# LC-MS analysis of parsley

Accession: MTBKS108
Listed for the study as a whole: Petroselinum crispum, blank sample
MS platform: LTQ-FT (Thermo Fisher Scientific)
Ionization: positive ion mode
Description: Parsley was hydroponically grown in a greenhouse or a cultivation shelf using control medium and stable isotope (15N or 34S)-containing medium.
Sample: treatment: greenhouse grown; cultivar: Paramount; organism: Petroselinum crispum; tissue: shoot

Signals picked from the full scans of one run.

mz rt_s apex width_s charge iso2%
480.4688 784 4.0e4 39 - -
829.2820 784 3.3e4 18 - -
426.1603 784 2.8e4 16 - -
342.1393 785 1.2e5 20 - -
363.0686 785 1.1e5 18 1 -
525.1216 785 8.2e4 20 1 -
388.1810 785 7.4e4 20 - -
666.2452 785 4.2e4 18 1 -
504.1922 787 1.0e5 18 1 -
686.2425 787 5.1e4 29 1 -
356.4848 787 2.9e4 18 - -
384.1497 787 2.9e4 18 - -
1028.3586 787 2.8e4 24 - -
1189.4046 787 2.6e4 20 - -
334.8823 787 2.6e4 20 - -
684.2553 789 8.7e4 24 - -
867.2364 789 3.3e4 22 1 -
381.0738 789 3.3e4 15 - -
705.1848 791 9.7e4 24 - -
383.0773 791 6.3e4 25 - -
526.2106 791 3.6e4 11 - -
850.0216 791 2.7e4 19 - -
1026.3713 793 3.5e4 22 - -
850.0456 793 2.7e4 32 - -
593.1920 795 1.0e5 15 1 -
1407.4258 795 3.4e4 13 1 -
442.0343 795 2.7e4 32 - -
489.1924 797 1.3e5 15 1 -
1044.3822 797 1.2e5 18 1 15
1065.3104 797 7.9e4 18 1 19
738.1503 797 7.9e4 9 1 -
1386.4977 797 4.0e4 13 1 24
476.1606 797 3.2e4 20 - -
475.1767 797 3.1e4 11 - -
652.2289 797 2.6e4 26 - -
864.3183 800 6.3e4 18 1 -
783.2156 802 3.3e4 18 - -
1206.4343 802 2.9e4 22 - -
193.0701 804 1.1e5 7 - -
581.6138 804 6.4e4 40 - -
